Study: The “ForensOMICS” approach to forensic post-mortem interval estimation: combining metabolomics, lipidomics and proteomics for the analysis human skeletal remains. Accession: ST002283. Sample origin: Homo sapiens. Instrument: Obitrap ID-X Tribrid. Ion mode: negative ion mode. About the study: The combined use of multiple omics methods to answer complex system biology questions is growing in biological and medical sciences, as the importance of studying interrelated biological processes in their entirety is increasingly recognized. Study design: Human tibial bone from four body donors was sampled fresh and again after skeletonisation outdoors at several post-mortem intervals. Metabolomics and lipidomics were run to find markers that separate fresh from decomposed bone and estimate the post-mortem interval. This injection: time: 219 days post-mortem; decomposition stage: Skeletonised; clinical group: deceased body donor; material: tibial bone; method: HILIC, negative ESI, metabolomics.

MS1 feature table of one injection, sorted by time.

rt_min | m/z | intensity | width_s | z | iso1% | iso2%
9.40 | 1010.564 | 4.6e4 | 3 | - | - | -
9.40 | 829.609 | 4.4e4 | 3 | - | - | -
9.40 | 788.658 | 3.3e4 | 4 | - | - | -
9.41 | 802.589 | 1.6e5 | 6 | 1 | 65 | -
9.41 | 874.594 | 1.1e5 | 3 | 1 | 64 | -
9.41 | 870.673 | 6.4e4 | 9 | - | - | -
9.41 | 942.577 | 5.6e4 | 5 | 1 | 67 | -
9.41 | 756.632 | 5.6e4 | 6 | - | - | -
9.41 | 838.641 | 5.5e4 | 4 | 1 | 55 | -
9.41 | 617.585 | 3.6e4 | 16 | - | - | -
9.41 | 727.642 | 3.4e4 | 4 | - | - | -
9.41 | 579.570 | 3.2e4 | 14 | - | - | -
9.41 | 856.684 | 3.2e4 | 4 | - | - | -
9.41 | 728.646 | 2.8e4 | 6 | - | - | -
9.42 | 1048.774 | 8.8e4 | 6 | 1 | 76 | -
9.42 | 565.554 | 8.3e4 | 6 | 1 | 42 | -
9.42 | 938.565 | 4.1e4 | 4 | - | - | -
9.42 | 1047.744 | 4.0e4 | 13 | - | - | -
9.42 | 872.578 | 2.9e4 | 4 | - | - | -
9.42 | 896.580 | 2.8e4 | 7 | - | - | -
9.43 | 693.537 | 8.9e4 | 109 | - | - | -
9.43 | 871.588 | 3.9e4 | 8 | - | - | -
9.43 | 687.429 | 2.8e4 | 14 | - | - | -
9.43 | 790.403 | 2.8e4 | 13 | - | - | -
9.44 | 530.887 | 4.8e4 | 4 | - | - | -
9.44 | 524.036 | 4.2e4 | 4 | - | - | -
9.44 | 759.612 | 3.5e4 | 8 | - | - | -
9.44 | 842.564 | 3.1e4 | 37 | - | - | -
9.45 | 753.637 | 3.7e4 | 11 | - | - | -
9.45 | 636.822 | 2.7e4 | 18 | - | - | -
9.47 | 868.685 | 1.2e5 | 5 | 1 | 83 | -
9.48 | 776.812 | 2.9e4 | 14 | - | - | -
9.49 | 500.849 | 3.1e4 | 15 | - | - | -
9.50 | 785.627 | 1.2e5 | 6 | 1 | 58 | 23
9.50 | 501.477 | 4.8e4 | 5 | - | - | -
9.51 | 700.599 | 1.5e5 | 5 | - | - | -
9.51 | 874.696 | 2.8e4 | 5 | - | - | -
9.52 | 1061.759 | 1.1e5 | 6 | 1 | 68 | 29
9.52 | 1018.737 | 9.3e4 | 5 | 1 | 78 | -
9.52 | 824.609 | 5.3e4 | 8 | - | - | -
